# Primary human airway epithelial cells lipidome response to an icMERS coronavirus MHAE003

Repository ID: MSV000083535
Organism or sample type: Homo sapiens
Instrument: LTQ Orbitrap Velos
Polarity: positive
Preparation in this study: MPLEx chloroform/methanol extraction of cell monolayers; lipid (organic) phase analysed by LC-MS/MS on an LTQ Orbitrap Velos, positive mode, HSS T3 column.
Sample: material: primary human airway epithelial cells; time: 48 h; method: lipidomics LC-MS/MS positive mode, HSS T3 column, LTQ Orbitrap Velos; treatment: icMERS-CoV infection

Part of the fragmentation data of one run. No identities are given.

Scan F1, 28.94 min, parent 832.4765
```
355.2562 30%
503.2621 12%
562.5528 9%
692.9285 11%
693.9215 9%
719.9315 27%
720.8591 30%
745.7750 100%
747.6827 19%
769.7440 9%
773.8691 12%
774.7195 10%
815.0334 36%
815.9314 20%
```

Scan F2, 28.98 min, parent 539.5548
```
270.9629 75%
295.2645 34%
297.1157 5%
325.2911 11%
476.5229 5%
479.5565 16%
483.5021 6%
494.5701 6%
503.4654 64%
504.5800 5%
506.1775 14%
520.7224 13%
521.5551 100%
522.4152 51%
```

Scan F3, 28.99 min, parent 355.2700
```
98.0963 5%
271.2051 10%
285.0090 13%
295.2989 57%
296.3029 6%
299.1993 6%
324.3253 4%
326.3408 87%
327.3452 10%
336.3617 100%
337.3648 17%
```

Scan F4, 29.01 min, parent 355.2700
```
103.1371 7%
269.3387 16%
273.3296 6%
281.3422 6%
299.3454 100%
313.3871 5%
```

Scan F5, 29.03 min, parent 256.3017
```
111.1257 4%
157.1628 5%
196.2488 9%
203.2474 32%
221.2412 85%
238.2581 27%
239.2964 100%
```

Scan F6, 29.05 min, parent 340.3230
```
95.1226 20%
109.1234 32%
124.1278 12%
152.2014 11%
186.2200 15%
211.2421 15%
253.2660 16%
265.3231 100%
284.3074 36%
```

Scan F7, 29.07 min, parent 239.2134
```
133.0887 8%
137.1389 6%
139.1796 66%
140.1429 17%
141.1672 9%
183.0365 10%
197.2526 11%
222.2667 100%
223.0392 5%
```

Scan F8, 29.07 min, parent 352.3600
```
97.1011 77%
111.1168 75%
240.2685 46%
269.2944 97%
282.2793 39%
310.3467 100%
```

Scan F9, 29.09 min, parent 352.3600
```
83.1194 25%
97.1050 33%
109.1218 13%
113.1406 8%
137.1658 14%
142.1553 19%
153.1253 10%
184.2332 78%
213.2505 10%
255.1553 11%
316.2965 21%
335.3795 100%
```

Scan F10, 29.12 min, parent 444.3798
```
224.2321 9%
318.3905 14%
384.3922 24%
385.3946 9%
386.4749 32%
387.3417 34%
388.3588 100%
409.3646 6%
427.4428 24%
```

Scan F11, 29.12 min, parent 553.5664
```
100.1119 55%
100.9325 40%
167.0719 54%
184.0732 91%
185.8766 47%
188.0125 46%
217.1745 46%
254.2953 41%
296.3322 100%
332.8591 44%
371.8896 42%
377.2244 41%
480.8599 42%
484.4330 43%
```

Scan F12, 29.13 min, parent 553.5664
```
441.4590 10%
465.5243 11%
477.5784 10%
479.4796 27%
490.5620 11%
493.4950 20%
495.5287 17%
497.2376 24%
498.1694 10%
508.5601 11%
518.5366 11%
521.5963 10%
535.5737 100%
536.5292 43%
```

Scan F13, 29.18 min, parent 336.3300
```
81.0915 26%
83.1069 56%
107.0946 20%
109.1314 28%
163.2052 19%
164.1778 44%
166.2151 100%
177.1791 25%
212.2560 17%
223.2725 18%
248.9996 18%
300.3329 16%
308.7234 29%
320.1098 45%
```

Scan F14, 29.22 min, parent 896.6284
```
199.1960 66%
227.2012 100%
227.8250 11%
459.3764 4%
487.4606 5%
878.9099 6%
879.8254 34%
```

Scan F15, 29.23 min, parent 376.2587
```
109.1446 25%
110.0818 45%
166.8925 12%
189.1421 18%
207.2493 36%
208.1898 12%
237.2798 24%
255.9807 12%
291.3547 17%
293.3557 100%
304.2330 15%
332.3637 17%
341.4113 26%
348.6732 16%
```

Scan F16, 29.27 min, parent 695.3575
```
563.4576 21%
571.7593 12%
575.7268 15%
594.6125 14%
597.7410 42%
621.6868 21%
635.7291 59%
637.6802 34%
639.6683 31%
649.7404 14%
659.9022 16%
663.7064 18%
676.7253 51%
677.6606 100%
```

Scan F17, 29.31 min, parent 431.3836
```
173.1847 18%
181.1447 7%
191.1096 4%
193.2201 5%
198.2319 8%
211.2282 5%
226.2093 5%
227.2631 16%
228.2793 46%
229.1756 5%
244.1800 100%
413.4268 13%
```

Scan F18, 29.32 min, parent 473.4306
```
123.0710 6%
413.3393 8%
415.4371 8%
417.4071 52%
437.4009 5%
438.5240 5%
441.4622 4%
445.3181 4%
455.5186 100%
456.5295 12%
```

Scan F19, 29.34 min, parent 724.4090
```
591.8054 10%
603.7615 13%
625.7180 100%
626.7206 52%
637.6299 29%
663.7021 32%
664.6818 15%
665.7618 13%
681.7581 14%
688.7397 12%
689.7129 10%
705.8507 35%
706.7842 81%
707.6771 27%
```

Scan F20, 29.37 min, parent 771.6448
```
630.7638 27%
631.7982 14%
634.8949 19%
659.5525 87%
681.1897 19%
697.8196 19%
711.7515 37%
712.9978 26%
713.7683 22%
735.2882 36%
736.4865 16%
739.7351 20%
753.7540 100%
754.7605 19%
```

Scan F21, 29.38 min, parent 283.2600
```
99.1013 14%
157.1618 38%
177.2203 10%
185.1830 70%
199.2279 100%
209.2660 10%
213.2656 88%
214.2273 4%
223.2830 14%
226.2872 4%
228.0563 7%
237.2879 7%
248.1541 22%
263.7143 6%
```

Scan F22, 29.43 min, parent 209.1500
```
95.1245 9%
111.1328 4%
147.1478 6%
149.1098 15%
153.1294 6%
163.1619 12%
167.1462 5%
173.1551 61%
173.9704 5%
191.1754 100%
192.0904 14%
```

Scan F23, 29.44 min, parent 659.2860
```
191.1807 8%
285.2690 52%
286.2400 19%
341.4171 7%
391.3494 5%
528.2323 6%
529.4258 100%
530.4224 62%
585.5699 4%
640.6715 4%
641.6611 9%
```

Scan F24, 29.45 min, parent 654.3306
```
542.5904 31%
569.5504 11%
582.7038 17%
591.7685 15%
594.6074 16%
596.6513 23%
597.6649 17%
598.4982 26%
608.6839 12%
609.6729 25%
618.7260 16%
635.8165 22%
636.7139 100%
637.6276 94%
```

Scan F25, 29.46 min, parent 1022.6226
```
385.3170 87%
659.5720 72%
813.7611 32%
851.7250 42%
868.2014 33%
910.8168 53%
937.8635 71%
959.8578 37%
962.4143 39%
979.2158 33%
987.6492 36%
1004.8578 100%
1005.7318 38%
1006.7349 46%
```

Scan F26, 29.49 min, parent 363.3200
```
139.0000 3%
149.0232 1%
251.1253 14%
251.1975 7%
363.3230 100%
```

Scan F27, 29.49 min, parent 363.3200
```
91.1025 7%
99.1284 28%
149.1978 63%
167.1987 8%
180.1411 7%
203.2406 8%
205.2217 8%
205.8805 8%
247.3135 100%
252.1454 97%
252.8379 8%
307.3466 54%
319.3195 11%
327.3531 7%
```

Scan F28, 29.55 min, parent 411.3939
```
140.1641 34%
151.1595 22%
217.0904 17%
257.2629 19%
267.3284 27%
285.3499 16%
287.3131 29%
311.8073 14%
313.3905 14%
327.3898 23%
337.4043 14%
341.7016 11%
355.4217 100%
397.4696 25%
```

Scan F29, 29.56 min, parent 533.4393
```
294.3250 5%
309.3263 27%
421.4895 100%
422.1622 7%
505.6839 5%
515.6254 10%
516.6260 5%
```

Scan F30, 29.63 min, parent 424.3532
```
140.1180 35%
141.1096 7%
310.3208 6%
366.4207 5%
368.4004 18%
378.4302 29%
379.3123 10%
406.4752 100%
407.4169 24%
```

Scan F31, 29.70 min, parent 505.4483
```
281.1955 13%
351.3228 4%
393.3207 29%
505.4454 100%
```

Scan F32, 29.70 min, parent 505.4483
```
392.1055 6%
394.1476 100%
395.2719 7%
488.5063 13%
490.5983 23%
```

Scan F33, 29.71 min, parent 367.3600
```
111.1530 8%
123.1421 16%
125.1566 9%
165.2068 14%
184.1955 11%
185.2368 6%
212.2686 23%
213.2580 11%
226.2861 38%
307.3741 7%
325.4024 11%
348.4226 9%
349.4229 100%
350.3981 10%
```

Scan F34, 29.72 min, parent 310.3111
```
111.1468 65%
123.1643 59%
142.1743 20%
170.2093 45%
194.2234 12%
197.2349 18%
240.3024 100%
274.3109 15%
275.2994 14%
```

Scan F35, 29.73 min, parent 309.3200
```
85.1073 20%
95.1216 54%
97.1190 56%
113.1249 25%
123.1550 100%
137.1629 38%
141.1544 17%
165.1910 63%
167.1661 11%
179.2031 46%
193.1894 27%
235.2415 23%
253.2584 17%
292.3601 27%
```

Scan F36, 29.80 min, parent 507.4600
```
239.2647 6%
281.2828 9%
282.2953 19%
283.3095 6%
394.4720 100%
395.4211 43%
```

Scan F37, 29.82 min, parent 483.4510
```
184.1566 8%
227.2368 6%
255.1761 17%
339.4012 5%
381.4230 5%
399.3786 5%
409.4306 8%
423.4722 11%
425.5140 31%
427.2387 64%
447.5156 12%
464.5595 24%
465.5287 100%
466.5026 28%
```

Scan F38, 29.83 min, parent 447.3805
```
297.3408 5%
374.4503 5%
387.3792 7%
389.4458 9%
391.4063 19%
411.5029 8%
429.4998 100%
430.4599 9%
431.2545 16%
```

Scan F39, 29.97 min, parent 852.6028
```
199.1919 61%
199.8302 7%
227.2831 100%
459.4003 4%
487.4615 5%
834.8287 7%
835.8140 37%
```

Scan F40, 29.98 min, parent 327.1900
```
105.0335 16%
137.0231 25%
215.0701 100%
249.1482 11%
```

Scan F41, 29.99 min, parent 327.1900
```
105.1116 26%
137.1256 16%
169.2111 13%
201.2469 12%
205.1966 33%
215.1717 100%
221.2800 19%
239.2843 24%
249.2621 30%
251.1356 34%
257.3235 38%
267.3159 28%
285.3186 29%
310.3295 16%
```

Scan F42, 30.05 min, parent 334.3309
```
123.0917 100%
198.2516 48%
210.2249 77%
220.2041 28%
224.2386 77%
226.2631 31%
229.2139 45%
237.2828 35%
277.1888 28%
290.2784 41%
292.3284 77%
318.2669 57%
```

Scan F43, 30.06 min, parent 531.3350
```
309.1606 17%
377.3009 5%
418.2914 11%
419.1967 7%
441.2549 10%
443.2343 6%
446.3593 9%
475.2600 100%
```

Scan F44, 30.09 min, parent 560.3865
```
473.4270 54%
475.4936 8%
486.5504 8%
497.5555 13%
500.6685 15%
502.5420 21%
504.6047 15%
515.5975 25%
516.5330 8%
524.6861 10%
525.6903 8%
541.6652 51%
542.6508 100%
543.5359 60%
```

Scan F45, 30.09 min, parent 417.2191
```
263.0462 10%
305.0931 34%
307.1088 6%
319.1089 14%
361.1559 100%
363.1712 8%
375.1710 5%
417.2180 67%
```

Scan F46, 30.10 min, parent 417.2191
```
305.1970 4%
319.1887 6%
361.2722 100%
363.2558 11%
375.2861 10%
399.4485 9%
```

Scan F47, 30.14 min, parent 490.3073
```
377.3942 9%
378.3589 8%
393.4475 6%
416.4371 6%
427.3755 13%
434.3544 12%
455.2871 7%
471.7285 15%
472.4824 100%
473.4361 17%
```

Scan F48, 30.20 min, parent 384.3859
```
85.1127 27%
103.1234 28%
123.1583 16%
175.1355 82%
176.2137 25%
243.2752 18%
245.3112 15%
257.3212 46%
258.2843 19%
271.2989 27%
314.3900 13%
336.6828 13%
367.4102 100%
```

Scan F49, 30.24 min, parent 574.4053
```
462.5049 40%
473.5223 34%
474.4395 35%
475.5211 26%
513.5660 12%
514.5441 21%
515.5547 35%
517.6810 15%
518.6754 13%
527.4874 10%
529.5980 16%
555.5598 67%
556.6554 100%
557.6340 25%
```

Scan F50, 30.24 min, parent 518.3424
```
361.1559 14%
417.2178 100%
473.2809 60%
```

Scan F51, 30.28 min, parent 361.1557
```
101.1371 4%
119.0742 7%
137.0861 17%
263.1226 12%
305.1803 100%
307.2529 11%
313.3871 10%
319.2647 8%
342.3675 4%
343.4081 21%
```

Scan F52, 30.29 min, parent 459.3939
```
149.1800 5%
273.3397 4%
291.2841 21%
331.3708 5%
333.3352 10%
403.3828 47%
413.4475 6%
423.5002 10%
440.7500 8%
441.5366 100%
442.4797 49%
```

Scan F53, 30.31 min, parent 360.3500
```
97.0913 9%
115.1093 38%
263.1393 9%
304.2734 4%
305.1865 100%
305.8955 6%
307.1989 14%
319.1853 12%
343.3611 8%
```

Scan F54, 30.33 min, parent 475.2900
```
100.8827 4%
106.9126 4%
277.2340 4%
362.1595 15%
363.1626 28%
363.2450 11%
366.9431 4%
417.3698 8%
418.2223 31%
419.2240 100%
```

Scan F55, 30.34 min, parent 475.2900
```
417.4633 17%
418.4356 100%
419.3827 68%
420.0744 5%
```

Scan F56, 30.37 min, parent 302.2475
```
147.1094 12%
164.2046 7%
204.0231 14%
214.1883 11%
216.2727 6%
218.2628 14%
224.1961 9%
232.2920 11%
247.2249 8%
260.2144 10%
267.3045 10%
284.3513 100%
288.3330 49%
296.3585 15%
```

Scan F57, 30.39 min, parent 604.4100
```
132.1274 16%
227.2448 100%
228.2501 34%
491.5139 9%
492.5045 8%
585.6365 5%
586.6013 13%
587.6700 4%
```

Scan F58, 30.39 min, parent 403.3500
```
95.0854 8%
109.1006 5%
141.0563 4%
149.0595 16%
176.1153 6%
217.1215 6%
257.0869 4%
367.3289 8%
383.3304 6%
384.3412 4%
385.3372 100%
```

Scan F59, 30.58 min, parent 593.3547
```
480.7096 16%
493.6707 10%
505.6788 9%
508.5581 10%
533.7833 31%
534.7022 9%
535.6136 16%
537.5496 23%
557.5956 24%
561.6707 15%
574.7776 26%
575.6828 100%
576.6192 16%
585.1160 22%
```

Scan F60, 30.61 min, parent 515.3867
```
321.1452 16%
389.3947 5%
403.4426 8%
413.7415 4%
452.4157 5%
455.5263 9%
457.4832 13%
459.4515 45%
469.7576 6%
470.6686 5%
496.6878 25%
497.5748 100%
498.5579 22%
```

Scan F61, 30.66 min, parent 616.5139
```
293.3298 5%
432.5285 21%
462.5322 47%
477.5377 5%
503.5657 19%
504.5536 100%
530.6381 6%
544.6296 18%
557.6852 8%
571.6340 8%
586.6918 44%
598.6759 7%
599.6841 6%
601.6604 41%
```

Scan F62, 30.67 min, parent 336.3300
```
97.1311 100%
107.1063 11%
125.1410 39%
133.1269 14%
139.1436 17%
147.1562 24%
152.1734 30%
153.1759 11%
175.1606 30%
194.2447 52%
317.3606 11%
```

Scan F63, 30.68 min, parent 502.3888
```
292.3173 21%
331.2748 22%
390.4424 20%
439.5294 9%
442.3954 9%
444.4439 10%
445.4217 55%
446.4232 32%
456.5204 17%
457.4507 100%
466.9379 8%
483.5418 58%
484.5548 72%
485.5112 66%
```

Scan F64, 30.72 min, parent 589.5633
```
365.2286 11%
501.7405 9%
502.6754 69%
503.8510 15%
526.7966 11%
529.5704 24%
531.6591 30%
532.8426 12%
533.8178 32%
544.7241 16%
553.6362 17%
557.7103 23%
571.6076 100%
572.6917 18%
```

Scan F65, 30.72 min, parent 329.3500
```
97.1010 4%
273.1112 7%
283.3192 5%
299.3135 10%
300.3254 6%
301.3288 100%
311.3132 41%
```

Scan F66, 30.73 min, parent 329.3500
```
135.1696 9%
175.1110 11%
189.1163 7%
203.2050 20%
209.2519 27%
217.2148 30%
241.0851 5%
251.1524 8%
253.1539 12%
272.2721 7%
273.2211 100%
274.0284 5%
283.3528 7%
302.2945 33%
```

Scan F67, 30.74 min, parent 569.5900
```
287.2430 34%
457.3068 16%
481.4507 11%
484.5050 11%
506.6021 28%
509.6103 20%
511.7037 31%
513.3023 89%
524.7249 15%
541.5772 20%
550.7361 19%
551.6485 100%
552.6439 46%
560.6342 11%
```

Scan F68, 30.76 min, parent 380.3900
```
128.1663 7%
195.1012 10%
211.0296 14%
224.2805 7%
226.2383 48%
255.1917 7%
283.0303 7%
310.3876 100%
323.3020 7%
339.3243 26%
348.7045 8%
361.6855 17%
363.4405 48%
```

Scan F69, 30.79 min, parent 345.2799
```
201.1470 100%
201.7691 9%
219.2101 9%
327.3493 12%
```

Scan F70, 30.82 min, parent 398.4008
```
99.0803 7%
183.1741 9%
354.3727 10%
355.3760 100%
356.3793 18%
380.3873 19%
398.3955 25%
```

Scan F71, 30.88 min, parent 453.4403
```
191.2314 32%
233.2514 58%
244.3025 8%
297.3468 7%
331.3893 9%
355.4098 10%
367.7183 7%
369.2461 14%
378.8194 8%
390.7009 9%
397.4615 100%
406.6916 12%
411.4513 20%
434.4424 18%
```

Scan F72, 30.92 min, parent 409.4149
```
109.1289 5%
140.1733 100%
140.9812 10%
151.1596 6%
155.1913 84%
169.1988 5%
183.1969 12%
223.2104 5%
279.2985 6%
321.3310 8%
323.3658 9%
353.4136 50%
354.2914 5%
381.6705 11%
```

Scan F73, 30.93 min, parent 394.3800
```
109.0482 16%
142.0861 6%
154.1327 6%
293.3415 4%
334.3336 7%
337.3994 8%
338.3989 28%
357.9996 6%
362.4053 6%
377.4224 100%
```

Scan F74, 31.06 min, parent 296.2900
```
95.1131 10%
111.1528 100%
113.0731 9%
142.0265 19%
167.1518 16%
170.0970 28%
195.1703 10%
277.8499 6%
```

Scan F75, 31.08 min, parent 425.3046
```
271.3282 100%
271.9502 13%
283.3230 16%
303.3474 8%
313.3907 8%
323.3962 6%
327.3789 37%
339.4005 8%
369.4168 30%
```

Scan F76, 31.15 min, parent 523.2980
```
117.1103 13%
193.1429 8%
221.1985 9%
309.3008 9%
325.2918 42%
401.3186 100%
504.6693 4%
505.5346 10%
```

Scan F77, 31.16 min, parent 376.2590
```
109.8611 17%
111.1043 11%
151.1932 27%
165.0122 21%
209.2616 23%
221.1199 13%
238.1218 17%
274.7397 11%
288.2600 16%
293.3310 100%
331.4038 24%
342.6964 13%
345.6857 11%
359.3760 76%
```

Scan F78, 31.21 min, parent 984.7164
```
309.3702 100%
310.3038 4%
353.4259 8%
441.4894 6%
899.7109 6%
920.9797 6%
934.9849 4%
935.9203 28%
950.0208 5%
966.9902 8%
967.8420 7%
```

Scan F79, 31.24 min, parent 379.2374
```
193.2225 4%
308.3262 100%
309.2239 26%
310.2720 5%
362.4385 16%
```

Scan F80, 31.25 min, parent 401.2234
```
193.1700 8%
345.2739 100%
355.4396 5%
356.4138 6%
365.4413 7%
383.4645 52%
384.3254 4%
```

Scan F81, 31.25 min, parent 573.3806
```
100.1121 12%
116.1068 53%
123.1157 10%
156.9953 7%
163.1129 9%
286.3096 84%
287.3130 97%
288.3146 10%
379.2348 7%
401.2206 14%
410.2472 15%
419.3481 27%
461.3458 100%
555.3575 11%
```

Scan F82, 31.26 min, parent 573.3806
```
202.1793 9%
451.4255 8%
461.4566 100%
471.3281 7%
488.4421 10%
513.4051 15%
516.5900 14%
517.5664 22%
527.5572 13%
528.6872 8%
554.7582 37%
555.6071 93%
556.5702 22%
564.0965 10%
```

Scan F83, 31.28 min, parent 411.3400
```
155.1691 12%
156.1421 7%
287.2831 6%
299.3365 7%
354.4011 10%
355.4094 100%
356.3379 9%
375.4555 6%
394.4709 5%
```

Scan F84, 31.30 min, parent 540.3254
```
319.3668 15%
440.2917 9%
465.6827 14%
476.9622 17%
480.5716 19%
482.6674 13%
483.8981 15%
494.8331 9%
495.5913 64%
504.7704 13%
507.1596 39%
521.7044 26%
522.5917 86%
523.4583 100%
```

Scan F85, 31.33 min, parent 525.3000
```
117.1045 15%
118.1006 10%
193.2382 9%
194.2130 8%
222.2312 10%
325.3672 13%
326.3324 35%
327.3269 29%
401.3736 14%
402.3979 58%
403.3846 100%
469.3230 9%
506.6657 7%
507.5571 20%
```

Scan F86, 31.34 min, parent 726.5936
```
270.3151 100%
401.2231 74%
457.2858 28%
```

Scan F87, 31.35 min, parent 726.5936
```
401.3652 18%
457.4142 100%
458.0826 7%
```

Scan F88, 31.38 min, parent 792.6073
```
271.2099 21%
505.7012 13%
605.8774 19%
606.8928 13%
607.7750 100%
651.7529 24%
680.7472 11%
729.8938 14%
732.8361 24%
734.8585 13%
736.8102 10%
749.6853 11%
774.8977 74%
775.8489 25%
```

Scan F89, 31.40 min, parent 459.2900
```
149.0599 6%
291.0771 17%
346.1632 6%
347.1404 79%
385.1929 20%
402.2263 28%
403.1979 100%
403.2369 70%
440.3530 4%
441.2549 54%
```

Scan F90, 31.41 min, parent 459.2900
```
401.3975 15%
402.3930 96%
403.3755 100%
441.4131 13%
```

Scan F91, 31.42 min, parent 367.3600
```
123.1543 100%
138.9759 36%
191.2448 49%
193.1701 65%
205.2489 65%
213.2707 26%
240.1403 32%
241.2674 31%
310.7069 32%
323.6584 68%
```
